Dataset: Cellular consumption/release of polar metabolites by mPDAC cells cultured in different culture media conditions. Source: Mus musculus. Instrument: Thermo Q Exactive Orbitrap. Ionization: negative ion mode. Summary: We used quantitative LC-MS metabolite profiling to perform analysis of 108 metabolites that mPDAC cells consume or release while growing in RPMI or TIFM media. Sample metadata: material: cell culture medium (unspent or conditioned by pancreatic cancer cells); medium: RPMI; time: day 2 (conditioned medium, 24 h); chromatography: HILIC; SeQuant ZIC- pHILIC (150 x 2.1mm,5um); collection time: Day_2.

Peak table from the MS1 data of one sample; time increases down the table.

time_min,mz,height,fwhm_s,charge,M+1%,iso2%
6.09,272.991,3.9e4,9,-,-,-
6.09,753.652,3.4e4,7,-,-,-
6.09,167.059,3.0e4,9,-,-,-
6.11,211.010,2.4e5,20,-,-,-
6.11,287.992,1.6e5,12,-,-,-
6.11,159.520,9.8e4,12,-,-,-
6.11,348.956,9.3e4,11,-,-,-
6.11,367.967,8.0e4,7,-,-,-
6.11,166.083,7.5e4,12,-,-,-
6.11,365.970,6.7e4,15,-,-,-
6.11,92.042,6.1e4,25,-,-,-
6.11,130.074,5.4e4,8,-,-,-
6.11,291.002,5.2e4,6,-,-,-
6.11,74.213,3.2e4,9,-,-,-
6.13,193.000,1.8e5,19,-,-,-
6.13,226.077,9.2e4,11,-,-,-
6.13,122.969,8.2e4,109,-,-,-
6.13,271.977,6.3e4,8,-,-,-
6.13,89.008,5.9e4,6,-,-,-
6.13,144.137,5.0e4,18,-,-,-
6.13,115.041,4.8e4,6,-,-,-
6.13,271.365,4.2e4,7,-,-,-
6.13,237.007,4.0e4,7,-,-,-
6.13,85.196,3.9e4,19,-,-,-
6.13,340.999,3.6e4,12,-,-,-
6.13,305.056,3.5e4,11,-,-,-
6.13,109.239,2.9e4,7,-,-,-
6.15,189.048,1.9e5,14,-,-,-
6.15,188.941,1.2e5,15,-,-,-
6.15,210.014,6.8e4,20,-,-,-
6.15,256.744,5.5e4,19,-,-,-
6.15,662.412,4.7e4,16,-,-,-
6.15,79.105,4.5e4,16,-,-,-
6.15,197.527,4.1e4,20,-,-,-
6.15,271.320,4.1e4,21,-,-,-
6.15,283.166,4.0e4,7,-,-,-
6.15,201.115,4.0e4,11,-,-,-
6.15,185.014,3.6e4,12,-,-,-
6.17,190.060,1.5e5,18,-,-,-
6.17,159.517,1.4e5,15,-,-,-
6.17,553.794,9.0e4,6,-,-,-
6.17,523.370,6.8e4,20,-,-,-
6.17,192.003,6.0e4,14,-,-,-
6.17,221.007,5.5e4,20,-,-,-
6.17,469.736,5.3e4,16,-,-,-
6.17,206.056,5.2e4,15,-,-,-
6.17,192.245,5.1e4,18,-,-,-
6.17,217.113,5.0e4,12,-,-,-
6.17,211.732,5.0e4,16,-,-,-
6.17,109.794,4.9e4,15,-,-,-
6.17,74.843,4.8e4,19,-,-,-
6.17,250.849,4.7e4,20,-,-,-
6.17,74.219,4.6e4,8,-,-,-
6.17,261.028,4.5e4,11,-,-,-
6.17,245.160,4.4e4,20,-,-,-
6.17,138.041,4.4e4,12,-,-,-
6.17,384.520,4.3e4,13,-,-,-
6.17,115.980,4.3e4,15,-,-,-
6.17,484.931,4.1e4,12,-,-,-
6.17,119.946,4.0e4,18,-,-,-
6.17,136.086,3.9e4,19,-,-,-
6.17,196.010,3.8e4,22,-,-,-
6.17,193.543,3.7e4,11,-,-,-
6.17,169.819,2.7e4,9,-,-,-
6.19,130.083,1.6e5,12,-,-,-
6.19,638.056,1.2e5,11,-,-,-
6.19,424.005,1.0e5,9,-,-,-
6.19,662.396,9.1e4,19,-,-,-
6.19,93.040,7.6e4,13,-,-,-
6.19,340.992,7.2e4,9,-,-,-
6.19,294.400,6.9e4,18,-,-,-
6.19,340.982,6.3e4,14,-,-,-
6.19,85.201,6.2e4,19,-,-,-
6.19,261.033,6.0e4,12,-,-,-
6.19,423.990,5.7e4,11,-,-,-
6.19,138.033,5.6e4,15,-,-,-
6.19,423.941,5.4e4,9,-,-,-
6.19,71.014,5.4e4,19,-,-,-
6.19,250.853,5.4e4,19,-,-,-
6.19,436.948,5.2e4,7,-,-,-
6.19,184.704,5.1e4,20,-,-,-
6.19,119.313,5.0e4,16,-,-,-
6.19,173.091,4.9e4,16,-,-,-
6.19,168.752,4.7e4,16,-,-,-
6.19,152.924,4.7e4,15,-,-,-
6.19,301.904,4.6e4,19,-,-,-
6.19,312.354,4.4e4,9,-,-,-
6.19,85.204,4.3e4,15,-,-,-
6.19,232.613,4.2e4,24,-,-,-
6.19,687.965,4.2e4,14,-,-,-
6.19,125.902,4.1e4,13,-,-,-
6.19,74.217,4.1e4,12,-,-,-
6.19,107.594,4.0e4,20,-,-,-
6.19,264.922,4.0e4,22,-,-,-
6.19,115.002,3.7e4,14,-,-,-
6.19,77.757,3.6e4,11,-,-,-
6.19,130.101,3.3e4,14,-,-,-
6.19,74.198,3.3e4,6,-,-,-
6.19,74.531,3.2e4,16,-,-,-
6.19,72.690,3.2e4,9,-,-,-
6.21,118.032,1.9e5,19,-,-,-
6.21,114.025,1.4e5,18,-,-,-
6.21,192.058,1.4e5,14,-,-,-
6.21,182.068,1.0e5,12,-,-,-
6.21,166.959,8.7e4,178,-,-,-
6.21,129.018,7.5e4,11,-,-,-
6.21,131.085,7.1e4,14,-,-,-
6.21,159.458,6.8e4,14,-,-,-
6.21,133.055,5.9e4,15,-,-,-
6.21,162.539,5.8e4,18,-,-,-
6.21,159.578,5.6e4,13,-,-,-
6.21,523.384,5.6e4,14,-,-,-
6.21,130.846,5.5e4,13,-,-,-
6.21,216.296,5.3e4,15,-,-,-
6.21,138.019,5.0e4,16,-,-,-
6.21,206.144,4.9e4,15,-,-,-
6.21,165.601,4.6e4,19,-,-,-
6.21,244.966,4.6e4,21,-,-,-
6.21,108.137,3.7e4,14,-,-,-
6.21,82.636,3.6e4,22,-,-,-
6.21,155.717,3.5e4,16,-,-,-
6.21,75.477,3.4e4,18,-,-,-
6.21,463.892,3.3e4,14,-,-,-
6.23,179.057,1.7e5,14,-,-,-
6.23,136.108,1.1e5,15,-,-,-
6.23,214.020,9.6e4,15,-,-,-
6.23,215.066,5.6e4,7,-,-,-
6.23,257.091,5.3e4,16,-,-,-
6.23,753.672,5.3e4,11,-,-,-
6.23,287.176,5.2e4,13,-,-,-
6.23,237.872,4.9e4,16,-,-,-
6.23,112.041,4.8e4,13,-,-,-
6.23,117.035,4.7e4,20,-,-,-
6.23,784.743,4.7e4,11,-,-,-
6.23,360.117,4.7e4,19,-,-,-
6.23,129.020,4.5e4,11,-,-,-
6.23,411.496,4.2e4,18,-,-,-
6.23,86.022,4.0e4,12,-,-,-
6.23,137.988,4.0e4,19,-,-,-
6.23,73.602,3.8e4,15,-,-,-
6.23,74.208,3.6e4,19,-,-,-
6.23,81.197,3.5e4,18,-,-,-
6.23,85.170,3.5e4,14,-,-,-
6.23,138.015,3.3e4,13,-,-,-
6.23,72.391,3.1e4,13,-,-,-
6.23,85.216,3.1e4,15,-,-,-
6.23,159.526,2.8e4,14,-,-,-
6.25,170.041,7.8e4,26,-,-,-
6.25,423.933,7.5e4,20,-,-,-
6.25,320.088,7.0e4,14,-,-,-
6.25,77.015,6.1e4,28,-,-,-
6.25,300.122,5.9e4,29,-,-,-
6.25,92.470,5.6e4,15,-,-,-
6.25,86.160,5.2e4,20,-,-,-
6.25,187.069,5.0e4,9,-,-,-
6.25,149.317,4.7e4,16,-,-,-
6.25,541.274,4.6e4,15,-,-,-
6.25,146.692,4.4e4,18,-,-,-
6.25,158.589,4.3e4,19,-,-,-
6.25,74.025,4.2e4,9,-,-,-
6.25,176.458,4.1e4,15,-,-,-
6.25,294.405,3.9e4,8,-,-,-
6.25,506.347,3.6e4,11,-,-,-
6.25,179.925,3.6e4,19,-,-,-
6.25,85.190,3.6e4,19,-,-,-
6.25,329.090,3.4e4,14,-,-,-
6.27,132.036,9.0e4,24,-,-,-
6.27,865.185,7.6e4,15,-,-,-
6.27,188.418,5.3e4,18,-,-,-
6.27,81.553,5.2e4,15,-,-,-
6.27,128.692,4.7e4,20,-,-,-
6.27,161.915,4.2e4,19,-,-,-
6.29,89.019,2.0e5,14,-,-,-
6.29,423.973,8.7e4,8,-,-,-
6.29,340.944,7.1e4,13,-,-,-
6.29,261.004,5.5e4,9,-,-,-
6.29,340.577,5.2e4,9,-,-,-
6.29,85.193,4.8e4,13,-,-,-
6.29,115.968,4.7e4,20,-,-,-
6.29,154.089,3.6e4,13,-,-,-
6.29,74.211,3.4e4,13,-,-,-
6.31,136.042,1.3e5,19,-,-,-
6.31,89.047,1.1e5,8,-,-,-
6.31,350.364,5.7e4,20,-,-,-
6.31,135.046,4.7e4,20,-,-,-
6.31,166.995,3.1e4,20,-,-,-
6.31,71.795,2.7e4,16,-,-,-
6.31,143.303,2.5e4,7,-,-,-
6.33,103.016,4.6e4,5,-,-,-
6.33,107.935,4.0e4,8,-,-,-
6.33,91.041,3.4e4,46,-,-,-
6.33,144.138,2.6e4,11,-,-,-
6.35,89.036,1.6e5,5,-,-,-
6.35,92.026,6.4e4,9,-,-,-
6.37,444.944,3.8e4,4,-,-,-
6.37,122.026,2.8e4,26,-,-,-
6.39,124.985,8.2e4,15,-,-,-
6.39,94.978,5.4e4,12,-,-,-
6.39,209.951,5.4e4,6,-,-,-
6.39,243.901,4.7e4,7,-,-,-
